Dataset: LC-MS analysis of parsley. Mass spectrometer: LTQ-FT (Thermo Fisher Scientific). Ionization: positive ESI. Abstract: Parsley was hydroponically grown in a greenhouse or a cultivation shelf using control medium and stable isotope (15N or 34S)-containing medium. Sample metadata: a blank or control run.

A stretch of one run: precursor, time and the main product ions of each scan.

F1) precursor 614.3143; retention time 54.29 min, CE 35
#m/z;intensità [%]
221.2534;18
248.2426;10
288.1294;9
329.8188;15
357.6960;13
421.4138;16
463.0504;11
508.9952;8
539.8989;21
552.0003;9
562.6232;37
568.2652;21
570.1154;18
572.5980;14
576.7643;36
578.4139;55
582.5803;14
589.3843;15
595.3588;43
596.2394;100
597.1596;55
606.5714;16

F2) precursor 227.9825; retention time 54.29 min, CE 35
#m/z;intensità [%]
171.1516;2
185.0493;3
186.8614;100
207.0396;3
208.9642;3
210.1136;11

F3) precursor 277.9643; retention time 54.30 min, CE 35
#m/z;intensità [%]
121.0957;6
152.1184;4
172.1215;5
176.1693;4
176.9175;4
179.1367;16
189.0017;6
192.9563;5
212.9449;9
217.2313;5
219.2422;15
220.8771;5
222.0869;7
231.1973;18
232.8638;4
235.1828;100
237.0791;52
247.2580;5
249.2652;22
250.1261;5
259.2316;65
260.0591;33

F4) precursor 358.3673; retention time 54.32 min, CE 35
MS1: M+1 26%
#m/z;intensità [%]
106.0438;3
296.3481;5
312.3535;3
316.8212;3
340.3806;100

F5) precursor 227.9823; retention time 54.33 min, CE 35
#m/z;intensità [%]
181.8221;4
185.0184;2
186.9052;100
200.2304;2
210.0751;7

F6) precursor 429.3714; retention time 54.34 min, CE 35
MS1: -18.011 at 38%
#m/z;intensità [%]
147.1156;4
159.1134;5
161.0329;6
189.2162;6
199.0499;6
217.2523;4
221.0145;4
235.2339;8
261.2298;6
271.0491;7
275.3261;7
289.3479;20
303.3314;5
341.2198;14
371.0088;9
383.1888;23
387.4146;8
393.4037;26
399.4456;5
400.9430;7
410.7418;28
411.4362;100

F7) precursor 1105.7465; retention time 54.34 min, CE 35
#m/z;intensità [%]
349.1961;41
782.1032;10
979.4714;100
986.5648;30
1028.4871;31
1059.0715;82
1064.1263;25
1075.4353;100
1087.3690;21

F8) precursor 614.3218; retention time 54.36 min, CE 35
#m/z;intensità [%]
177.0050;12
199.0988;13
223.0461;10
263.2361;12
287.1505;40
399.7789;13
456.4864;16
459.1876;11
465.9011;10
481.6992;35
509.3035;15
537.3253;19
552.5673;21
568.2115;32
570.0804;18
578.6393;27
595.1494;35
596.3178;100
597.4031;44
598.3723;50
605.3318;38
606.5493;30

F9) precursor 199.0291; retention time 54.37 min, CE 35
#m/z;intensità [%]
66.8993;6
69.0669;10
70.9307;8
71.9489;6
80.9573;19
82.9159;34
86.0849;7
92.9268;14
94.9841;17
96.9523;26
100.0297;11
107.0464;19
108.9533;6
110.9993;15
114.0000;9
120.9792;16
124.9678;8
128.1222;9
156.1151;6
158.0324;100
180.2079;7
181.1623;8

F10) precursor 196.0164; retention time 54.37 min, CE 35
#m/z;intensità [%]
88.9120;4
110.0261;2
112.9843;5
124.0012;5
133.1294;4
137.9836;100
138.9580;10
151.1252;3
151.8712;6
153.0297;3
154.9158;98
168.0098;3
177.2034;9
178.1103;8

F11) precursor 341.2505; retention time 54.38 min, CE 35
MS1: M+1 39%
#m/z;intensità [%]
115.9045;2
121.0807;3
135.0397;3
146.9967;3
211.2273;2
217.1414;3
231.2356;3
299.2818;3
305.3793;4
312.3445;12
313.3220;5
323.2261;100

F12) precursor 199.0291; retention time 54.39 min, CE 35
#m/z;intensità [%]
67.0250;5
69.0562;9
72.0014;3
79.0457;5
81.0647;7
83.0588;17
85.9599;3
93.0998;6
95.0009;9
96.9727;16
100.0839;7
107.0042;9
111.0423;10
114.0658;8
121.1495;10
125.0749;5
127.9940;6
135.0394;5
157.9907;100
163.0951;4
180.0968;3
181.1208;5

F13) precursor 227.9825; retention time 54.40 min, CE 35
#m/z;intensità [%]
130.0995;2
171.1171;2
186.9866;100
200.0758;3
204.9740;3
206.9835;5
210.1369;11

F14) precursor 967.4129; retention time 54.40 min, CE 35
#m/z;intensità [%]
856.7960;40
886.0812;39
909.5225;53
913.8511;100
920.8312;17
921.5944;51
931.0687;44
938.8045;44
948.8774;17
958.7752;74

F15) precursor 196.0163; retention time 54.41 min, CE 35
#m/z;intensità [%]
81.0152;2
84.1154;3
88.8609;2
110.1199;2
123.9509;3
132.9191;3
136.1676;3
138.0532;82
139.1185;12
151.0645;6
151.9754;8
154.9281;100
164.0215;3
168.1043;3
177.1024;13
178.1028;22

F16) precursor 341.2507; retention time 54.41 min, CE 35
#m/z;intensità [%]
121.1101;3
123.0094;2
247.2495;2
296.3206;3
298.7053;2
299.3530;2
300.0382;2
305.3055;4
312.3629;14
323.3011;100

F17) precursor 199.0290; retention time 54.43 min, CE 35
#m/z;intensità [%]
67.0072;7
68.9504;12
70.9643;4
72.0505;6
79.0378;5
80.9382;10
82.9923;24
84.0792;4
86.0806;6
93.0439;9
94.9391;10
97.0777;24
100.0059;8
107.0849;14
114.1160;7
121.1528;13
124.0618;3
125.1322;5
156.1642;3
157.9263;100
163.1415;5
181.1660;8

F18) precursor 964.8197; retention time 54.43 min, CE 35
#m/z;intensità [%]
618.1699;6
649.6937;53
667.3665;30
713.7031;22
754.2222;31
834.7109;58
857.8671;14
862.4063;29
906.1040;35
909.9568;14
917.8759;15
920.3782;21
944.5480;7
945.4053;18
946.5714;100
947.2485;15

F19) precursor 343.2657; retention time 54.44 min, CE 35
#m/z;intensità [%]
247.2550;2
302.0587;3
307.2826;4
325.3376;100

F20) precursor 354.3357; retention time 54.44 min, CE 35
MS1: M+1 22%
#m/z;intensità [%]
326.3846;100
336.3333;31
337.3030;4

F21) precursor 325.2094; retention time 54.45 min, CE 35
#m/z;intensità [%]
212.1916;4
213.2099;2
247.1796;2
268.1662;81
269.1579;100
279.3099;2
283.7911;3
307.3372;11

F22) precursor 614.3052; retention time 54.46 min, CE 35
#m/z;intensità [%]
265.1502;12
307.1978;27
309.2886;13
331.0803;30
357.9407;11
403.3533;15
429.2507;11
442.6956;11
462.9843;19
479.1918;12
488.1027;10
521.1748;16
523.0284;10
524.5726;16
533.1266;15
551.6789;11
562.1544;17
589.6876;15
595.8853;68
596.5003;100
597.3399;37
605.5714;12

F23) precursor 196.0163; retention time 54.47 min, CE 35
#m/z;intensità [%]
110.0610;4
110.9355;4
112.9495;3
123.9393;5
125.1299;3
133.0162;5
137.9771;84
139.1350;18
140.0732;3
151.1425;9
152.0563;5
153.0843;3
154.9663;100
158.9264;2
160.9885;3
166.1165;4
168.0204;3
172.9439;3
177.0457;8
178.1793;9
186.8834;4
188.2317;3

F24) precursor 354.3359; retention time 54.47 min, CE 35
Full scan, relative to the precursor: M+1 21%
#m/z;intensità [%]
313.1147;3
326.3826;100
336.3405;28
337.3531;6

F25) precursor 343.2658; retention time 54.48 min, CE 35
#m/z;intensità [%]
297.2007;3
301.9556;5
307.2532;3
325.3334;100

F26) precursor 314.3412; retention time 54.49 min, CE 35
#m/z;intensità [%]
268.2390;4
272.9532;7
296.3512;100
297.0700;4

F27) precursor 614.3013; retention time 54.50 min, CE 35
#m/z;intensità [%]
311.9928;11
330.1288;14
376.2485;12
381.7184;20
387.9053;11
425.6559;18
478.0060;17
521.2029;28
538.0317;14
542.7815;10
551.9431;12
569.0797;26
572.9025;26
577.6247;35
578.9448;10
586.7325;24
590.9053;11
594.1220;16
596.0461;100
596.8200;62
597.5757;24
598.8026;17

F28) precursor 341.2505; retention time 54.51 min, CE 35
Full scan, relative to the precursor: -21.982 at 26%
#m/z;intensità [%]
120.9929;3
135.0453;5
163.1459;2
247.2175;6
295.0541;3
297.1581;2
299.7104;4
312.3582;18
323.2276;100

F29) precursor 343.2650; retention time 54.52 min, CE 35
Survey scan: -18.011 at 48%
#m/z;intensità [%]
282.2360;2
301.7793;4
307.3666;5
325.3341;100

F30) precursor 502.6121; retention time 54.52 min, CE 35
#m/z;intensità [%]
207.2094;23
284.0015;10
291.3419;10
292.9637;13
302.1888;11
358.1929;15
371.9546;19
391.6544;9
415.3198;15
417.4500;21
424.5124;9
426.3094;13
428.3491;22
439.0763;10
459.4408;9
461.2173;21
466.2637;11
478.8921;13
484.3623;75
485.2159;100
488.3073;14
493.4223;50

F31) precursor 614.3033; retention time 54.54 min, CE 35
#m/z;intensità [%]
257.2697;18
287.1363;9
307.2442;17
320.3821;7
331.3613;18
413.3313;8
423.1840;12
482.6808;13
509.5124;8
540.8293;9
543.4698;10
555.0938;10
558.4915;11
568.1035;14
570.7728;16
575.2358;15
576.0441;9
578.7513;9
591.6144;9
595.5917;54
596.2995;100
597.3074;16

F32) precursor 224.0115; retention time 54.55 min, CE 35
#m/z;intensità [%]
123.1242;2
146.9143;2
151.9769;10
153.1228;15
159.1850;2
165.1303;7
167.0946;2
177.1254;2
183.0170;100
187.0238;4
195.1791;3
205.1135;8
206.2387;10
207.0631;35
208.1368;20
209.0472;3
210.0590;4

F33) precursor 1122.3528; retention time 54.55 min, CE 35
#m/z;intensità [%]
654.9834;3
658.4380;6
663.0874;3
663.9933;3
666.2126;4
678.0587;6
678.9731;3
735.7041;3
756.9526;8
765.9575;4
778.2020;27
779.2106;7
790.3815;3
869.9868;4
877.6166;15
878.3005;17
879.3108;9
890.2393;32
970.2279;3
990.1278;100
991.2124;35
1090.9526;9

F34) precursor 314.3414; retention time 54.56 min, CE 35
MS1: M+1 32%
#m/z;intensità [%]
174.1169;3
228.1263;2
254.2550;3
268.3359;8
270.2511;3
272.9645;18
273.7488;2
278.1993;3
286.3465;100
297.3029;4

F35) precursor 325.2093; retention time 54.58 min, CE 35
#m/z;intensità [%]
212.0988;3
213.1099;2
268.1309;66
269.1609;100
307.2822;15

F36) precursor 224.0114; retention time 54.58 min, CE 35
#m/z;intensità [%]
138.0971;2
151.9929;4
153.0418;11
163.1231;2
165.0865;2
179.9300;4
181.8421;3
182.9468;100
187.1991;2
196.0493;5
200.8341;5
206.2598;10
207.0869;18
208.1018;16
209.1501;4

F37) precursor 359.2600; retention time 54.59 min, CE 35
#m/z;intensità [%]
102.1185;4
106.0095;12
251.2278;3
296.3373;19
297.3076;4
299.2086;2
313.3428;7
316.9318;2
317.8741;4
322.3840;3
323.2956;8
341.3722;100
342.2466;3

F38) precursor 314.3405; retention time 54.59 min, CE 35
#m/z;intensità [%]
268.2914;3
272.9103;5
296.3124;100

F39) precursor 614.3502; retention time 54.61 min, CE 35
#m/z;intensità [%]
243.0753;12
246.0933;25
256.9982;10
308.7113;15
330.1061;13
358.3676;17
425.6978;10
470.1151;37
480.8650;10
500.4969;12
518.1923;33
544.6266;10
560.8859;17
575.2607;35
578.2016;13
593.2906;46
594.1170;10
595.5948;70
596.3599;100
597.0947;27
597.6949;10
608.3676;13

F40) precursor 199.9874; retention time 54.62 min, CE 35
#m/z;intensità [%]
158.8758;100

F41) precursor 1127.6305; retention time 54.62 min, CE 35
#m/z;intensità [%]
1048.9615;100
1055.3169;42
1064.0674;28
1070.3311;45
1088.1255;18
1091.8702;56
1102.0588;20
1109.0657;49
1111.4363;31

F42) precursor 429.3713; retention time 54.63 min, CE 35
#m/z;intensità [%]
160.9564;7
221.2217;10
229.1912;10
235.2173;8
257.2649;6
261.1423;13
275.2704;12
295.3146;6
303.2365;5
312.7236;5
315.3845;10
325.3336;6
339.6990;5
341.0175;8
383.4217;15
387.6604;8
393.3961;28
398.0221;5
401.3304;6
410.6552;24
411.4171;100
412.2882;6

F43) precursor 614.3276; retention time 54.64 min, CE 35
#m/z;intensità [%]
207.0758;16
287.1237;32
305.7818;18
312.7427;12
329.1406;20
359.3911;21
381.9667;34
503.0636;20
510.2327;16
510.8504;25
531.3899;31
543.4528;15
555.9061;51
561.2766;25
564.6219;24
568.3118;62
570.9691;20
595.5392;70
596.5115;100
597.3345;75
605.8152;25
608.9406;12

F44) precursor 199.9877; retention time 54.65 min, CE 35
#m/z;intensità [%]
158.8848;100
182.0068;3

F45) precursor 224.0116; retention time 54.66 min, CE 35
#m/z;intensità [%]
149.0680;2
151.9676;6
153.0494;9
165.1758;4
177.1638;4
182.9470;100
200.7942;5
204.9838;3
205.9553;6
207.1103;23
207.9788;26
209.0358;3
209.9074;3
214.8432;2

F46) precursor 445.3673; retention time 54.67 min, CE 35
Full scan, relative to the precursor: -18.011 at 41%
#m/z;intensità [%]
201.0396;3
209.0787;4
269.3346;5
273.2129;3
287.2940;5
309.0385;3
315.3281;9
340.9550;7
357.3595;3
371.8398;4
373.1018;4
381.4206;9
382.9847;3
387.8205;4
391.4622;4
398.8582;11
403.6983;20
409.4211;28
417.3351;4
427.3108;100
428.3848;4
429.2164;7

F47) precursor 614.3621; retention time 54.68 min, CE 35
#m/z;intensità [%]
193.2481;9
257.1428;8
283.2332;16
349.7744;8
375.2692;14
432.2751;7
469.0477;75
476.2827;9
478.2784;13
509.3934;21
520.7273;9
560.0506;18
567.4189;12
568.3443;35
569.2659;13
571.7504;7
578.6959;8
587.9766;15
593.2614;12
596.2115;100
597.4378;71
605.4659;23

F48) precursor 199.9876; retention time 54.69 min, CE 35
#m/z;intensità [%]
158.8905;100
176.8496;2

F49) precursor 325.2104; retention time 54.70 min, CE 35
#m/z;intensità [%]
212.1543;4
213.1465;3
268.1647;100
269.1974;87
283.9037;2
307.3437;9

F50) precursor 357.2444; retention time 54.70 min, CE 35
#m/z;intensità [%]
245.2520;4
297.3655;2
311.1124;2
314.3409;10
315.3130;4
316.0257;6
321.3588;12
338.3880;71
339.3052;100

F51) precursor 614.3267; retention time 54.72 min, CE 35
#m/z;intensità [%]
237.2246;5
243.2103;4
246.0987;6
277.0775;5
306.0429;5
372.3868;8
379.1279;4
405.3007;8
439.7672;6
463.2543;5
521.5340;4
533.5663;4
548.1887;6
551.4730;7
555.4393;5
568.4672;20
570.7927;10
590.9100;10
595.9555;100
596.7321;9
597.5109;21
605.7514;5

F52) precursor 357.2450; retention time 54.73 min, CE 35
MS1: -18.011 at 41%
#m/z;intensità [%]
245.2404;2
315.2853;3
316.0495;4
321.3616;8
333.7487;3
338.3830;55
339.2911;100
340.3898;19

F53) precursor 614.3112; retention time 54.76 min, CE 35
#m/z;intensità [%]
215.2067;9
265.1091;9
286.9495;21
312.1959;15
351.0760;10
505.0651;12
507.0223;16
509.3594;46
549.9869;15
555.3261;11
559.0441;25
567.5161;32
569.5850;12
571.7347;17
572.7420;26
578.1595;9
585.9701;19
594.9079;56
596.0576;100
596.6590;64
597.3148;63
604.4844;21

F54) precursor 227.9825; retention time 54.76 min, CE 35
#m/z;intensità [%]
170.0333;2
182.1046;3
184.9812;4
186.9632;100
192.1172;4
209.1819;3
210.1581;11
211.2435;3
218.8622;2

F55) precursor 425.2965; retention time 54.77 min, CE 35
#m/z;intensità [%]
209.1106;5
245.1960;4
255.1817;5
281.3271;4
285.1797;4
299.1558;3
310.3804;12
319.1501;4
329.2312;7
338.3080;3
364.2889;3
365.3596;12
367.1843;4
368.9637;4
379.0998;5
380.3708;5
382.3629;6
383.6950;6
396.7631;5
407.1789;100
416.6743;3
421.7687;3

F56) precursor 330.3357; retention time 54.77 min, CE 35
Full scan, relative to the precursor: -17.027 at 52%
#m/z;intensità [%]
102.0912;3
105.9800;4
268.3258;3
284.2266;2
289.1368;3
312.3552;100

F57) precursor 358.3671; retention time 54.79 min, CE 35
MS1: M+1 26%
#m/z;intensità [%]
102.0675;13
106.0824;15
160.9637;2
216.2218;2
229.2239;6
273.9075;5
274.9698;11
283.0932;3
288.1934;5
291.9595;6
300.8884;3
309.1653;3
313.3908;3
316.9653;40
317.9271;4
322.1996;14
327.0822;4
335.1302;8
338.6870;12
339.3774;39
341.3868;100
349.9714;3

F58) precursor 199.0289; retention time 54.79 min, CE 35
#m/z;intensità [%]
69.0364;12
72.0146;6
79.0002;6
80.9626;13
83.0293;24
83.9635;4
86.0464;6
93.0107;10
94.9828;11
97.0797;26
98.0457;3
100.0598;6
107.0049;13
114.0930;7
120.9970;18
125.1148;4
128.0796;6
135.1390;5
157.8816;100
163.1719;6
180.1750;6
181.0946;11

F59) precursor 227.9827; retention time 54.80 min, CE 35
#m/z;intensità [%]
170.1354;3
185.1361;2
186.9052;100
210.0841;9
210.9411;2

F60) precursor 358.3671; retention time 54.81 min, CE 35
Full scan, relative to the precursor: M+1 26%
#m/z;intensità [%]
102.0148;2
106.0007;9
287.2929;2
313.1686;7
314.3455;10
315.2407;4
317.8346;3
323.1682;8
341.4102;100
342.4254;7

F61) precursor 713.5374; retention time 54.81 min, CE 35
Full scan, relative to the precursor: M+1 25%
#m/z;intensità [%]
324.1628;17
343.9589;32
353.3035;26
365.0982;14
383.2653;66
403.8882;23
410.1456;27
421.4171;36
423.3149;37
450.8830;16
520.8477;14
526.9877;50
635.6374;35
637.3854;23
667.2382;100
667.9197;58
676.9660;66
690.9028;76
695.3038;80
696.0005;41
696.6074;23
704.1736;62

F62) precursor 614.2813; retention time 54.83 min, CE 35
#m/z;intensità [%]
227.2472;17
237.9126;13
248.1454;11
264.0777;12
285.3402;10
286.9917;13
301.0250;20
312.9351;11
323.3780;13
403.4110;15
404.0605;17
464.1994;49
502.2493;10
508.4465;11
509.1890;13
521.3582;12
542.0412;18
570.1353;10
596.1912;100
597.5286;65
602.0763;20
604.9546;28

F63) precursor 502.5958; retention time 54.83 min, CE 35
#m/z;intensità [%]
222.8440;4
366.3854;7
381.3557;6
386.4754;7
398.7621;4
407.1251;10
427.0928;5
428.2094;14
439.8106;6
441.5429;7
443.1028;11
448.2113;5
456.0512;6
457.6505;5
460.8349;9
462.2414;5
467.2177;14
473.3590;6
474.6745;4
483.8300;27
485.2391;100
487.3029;6
